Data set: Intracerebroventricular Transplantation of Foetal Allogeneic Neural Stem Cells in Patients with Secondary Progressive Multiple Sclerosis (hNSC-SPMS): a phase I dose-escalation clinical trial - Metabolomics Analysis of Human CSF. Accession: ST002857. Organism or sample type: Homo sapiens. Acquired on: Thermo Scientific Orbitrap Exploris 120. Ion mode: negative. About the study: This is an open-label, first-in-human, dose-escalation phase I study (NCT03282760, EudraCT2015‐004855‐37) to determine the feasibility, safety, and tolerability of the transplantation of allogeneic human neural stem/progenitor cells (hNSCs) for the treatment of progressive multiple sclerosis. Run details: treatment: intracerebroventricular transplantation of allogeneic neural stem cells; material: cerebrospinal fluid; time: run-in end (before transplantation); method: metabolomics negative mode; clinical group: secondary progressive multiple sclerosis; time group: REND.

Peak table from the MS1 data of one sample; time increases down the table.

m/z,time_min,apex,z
451.2914,2.95,9.7e4,-
375.0247,2.95,9.5e4,-
343.1710,2.95,8.4e4,-
141.0169,2.96,7.4e5,-
821.1167,2.96,6.0e5,1
595.1018,2.96,5.6e5,1
731.0666,2.96,5.4e5,1
366.2686,2.96,5.2e5,-
816.5760,2.96,4.9e5,-
305.1974,2.96,3.0e5,-
136.8632,2.96,2.6e5,-
655.1229,2.96,1.8e5,-
806.1044,2.96,1.4e5,-
631.0786,2.96,1.3e5,1
523.0623,2.96,1.3e5,-
723.1071,2.96,1.2e5,-
724.1076,2.96,1.0e5,-
842.5897,2.96,1.0e5,-
875.1448,2.96,1.0e5,-
793.5794,2.96,9.7e4,-
298.1564,2.96,9.0e4,-
126.9359,2.96,8.7e4,-
418.3440,2.96,8.6e4,-
641.1071,2.96,8.1e4,-
329.2883,2.96,7.5e4,-
418.3254,2.96,7.3e4,-
685.1155,2.96,1.4e6,1
811.1422,2.96,9.7e5,1
857.0930,2.96,6.5e5,1
803.1063,2.96,5.2e5,-
248.0800,2.96,4.1e5,-
885.1130,2.96,1.7e5,1
792.5315,2.96,1.5e5,-
725.1048,2.96,1.5e5,-
884.1119,2.96,1.3e5,-
816.1377,2.96,9.5e4,-
366.2216,2.96,8.4e4,-
511.1083,2.96,1.1e6,1
535.1529,2.96,5.6e5,1
838.1609,2.96,2.1e5,1
538.1276,2.96,1.7e5,-
425.0710,2.96,1.1e5,-
207.1058,2.96,7.8e4,-
893.1015,2.96,7.5e4,-
894.1020,2.96,7.1e4,-
778.5600,2.97,1.0e5,-
378.2937,2.97,6.8e4,-
815.1380,2.97,2.3e5,-
349.0552,2.97,7.4e4,-
417.3406,2.98,3.9e5,-
688.1680,2.98,1.5e5,-
874.4903,2.98,1.4e5,-
160.9433,2.98,6.9e4,-
375.0421,2.98,3.8e5,-
953.1225,2.98,2.5e5,-
835.1330,2.98,7.4e4,-
361.2595,2.98,6.8e4,-
445.0847,2.99,5.2e5,1
374.0441,2.99,4.8e5,-
463.0958,2.99,1.7e5,-
869.1643,2.99,9.2e4,-
519.1036,2.99,8.9e4,-
707.0761,2.99,7.5e4,-
721.1282,2.99,1.3e6,1
748.1464,2.99,5.1e5,1
149.0096,2.99,4.2e5,-
731.1566,2.99,3.9e5,1
389.0765,2.99,3.2e5,1
241.0389,2.99,2.1e5,-
387.0972,2.99,1.7e5,-
507.0854,2.99,1.6e5,-
298.0508,2.99,1.1e5,-
654.1441,2.99,1.0e5,-
167.0202,2.99,9.8e4,-
301.0235,2.99,9.0e4,-
653.0888,2.99,8.9e4,-
709.0740,2.99,8.7e4,-
797.1650,2.99,7.6e4,-
291.2001,2.99,7.5e4,-
587.1065,2.99,7.0e4,-
876.1434,2.99,6.9e4,-
415.3066,3.00,8.9e5,1
801.1082,3.00,5.1e5,-
209.0127,3.00,3.5e5,-
391.2621,3.00,2.9e5,1
792.5758,3.00,2.8e5,-
844.6073,3.00,2.6e5,-
401.2907,3.00,2.1e5,1
955.1218,3.00,2.1e5,1
954.1233,3.00,1.9e5,-
773.2046,3.00,1.8e5,1
734.1738,3.00,1.6e5,-
94.9808,3.00,1.4e5,-
357.0139,3.00,1.0e5,-
903.5252,3.00,9.8e4,-
655.1416,3.00,9.7e4,-
772.1851,3.00,7.8e4,1
261.9846,3.00,7.4e4,-
641.1258,3.00,7.4e4,-
726.1781,3.00,2.5e5,-
727.1788,3.00,1.9e5,1
115.0037,3.00,1.1e5,-
431.0690,3.00,1.0e5,-
535.4122,3.00,9.0e4,-
873.1426,3.00,8.7e4,-
267.2329,3.00,5.4e5,1
155.0018,3.00,4.1e5,-
99.9257,3.00,3.0e5,-
116.9724,3.00,9.4e4,-
771.1879,3.00,8.9e4,-
279.1636,3.00,7.8e4,-
84.9512,3.00,7.5e4,-
802.1087,3.01,4.0e5,-
733.1741,3.01,3.5e5,-
112.9550,3.01,8.2e4,-
726.1429,3.01,1.4e5,-
379.2622,3.02,1.9e5,-
381.2590,3.02,7.9e4,-
403.3065,3.02,5.0e5,1
68.9958,3.02,3.9e5,-
858.0933,3.02,3.3e5,-
884.1122,3.02,9.9e4,-
857.0930,3.03,3.7e5,-
859.0908,3.03,3.3e5,1
222.1249,3.03,6.9e4,-
841.5794,3.03,1.7e5,-
725.1258,3.04,2.5e5,-
379.0007,3.04,2.2e5,-
701.1643,3.04,2.1e5,1
696.1490,3.04,9.9e4,-
699.1484,3.04,9.7e4,-
168.9894,3.04,8.3e4,-
509.0644,3.05,7.1e5,1
567.0880,3.05,6.6e5,1
539.0932,3.05,5.9e5,1
671.1542,3.05,5.3e5,1
304.9642,3.05,3.7e5,-
727.0747,3.05,3.3e5,1
453.0370,3.05,2.4e5,-
599.0604,3.05,1.2e5,-
118.0159,3.05,1.1e5,-
715.1437,3.05,8.6e4,-
495.0488,3.05,8.0e4,-
377.0037,3.05,1.5e6,1
655.0684,3.05,1.4e5,-
726.1261,3.05,1.4e5,-
701.1462,3.05,1.2e5,-
603.0860,3.05,2.7e5,1
727.1032,3.05,2.5e5,-
875.1443,3.05,9.8e4,-
91.0220,3.06,3.2e5,-
523.1337,3.06,1.9e5,-
806.1590,3.06,1.3e6,-
822.1171,3.06,3.5e5,1
793.1407,3.06,2.8e5,1
661.1250,3.06,2.2e5,1
65.0145,3.07,7.5e5,-
786.1443,3.07,1.8e5,-
787.1465,3.07,1.7e5,-
535.1531,3.07,1.2e5,-
884.0816,3.07,9.1e4,-
341.2696,3.07,7.8e4,-
136.8632,3.07,2.6e5,-
881.0830,3.07,1.9e5,1
653.0878,3.07,1.7e5,1
917.0599,3.07,1.2e5,-
918.0597,3.07,1.2e5,1
830.5918,3.07,9.8e4,-
734.0949,3.07,8.3e4,-
723.1078,3.08,1.3e6,1
806.1344,3.08,1.2e6,1
795.1472,3.08,7.4e5,1
792.1426,3.08,7.0e5,-
807.1577,3.08,6.8e5,1
579.0703,3.08,5.1e5,1
707.0765,3.08,3.5e5,1
838.1608,3.08,2.8e5,1
750.1267,3.08,2.2e5,1
759.1706,3.08,1.8e5,-
893.1008,3.08,1.5e5,1
823.1664,3.08,1.3e5,1
822.1666,3.08,1.3e5,-
581.0501,3.08,1.3e5,-
775.1655,3.08,1.2e5,-
214.8593,3.08,1.2e5,-
776.1662,3.08,1.2e5,1
248.5817,3.08,1.1e5,-
819.5946,3.08,1.1e5,-
465.1442,3.08,1.1e5,-
731.1210,3.08,1.0e5,-
871.1648,3.08,9.5e4,-
432.0327,3.08,9.2e4,-
820.5626,3.08,8.6e4,-
713.1101,3.08,8.1e4,-
431.0326,3.08,1.6e5,-
760.1712,3.08,1.6e5,1
728.1036,3.08,1.0e5,-
870.1657,3.08,9.9e4,-
757.1546,3.08,9.1e4,-
947.1428,3.08,8.1e4,-
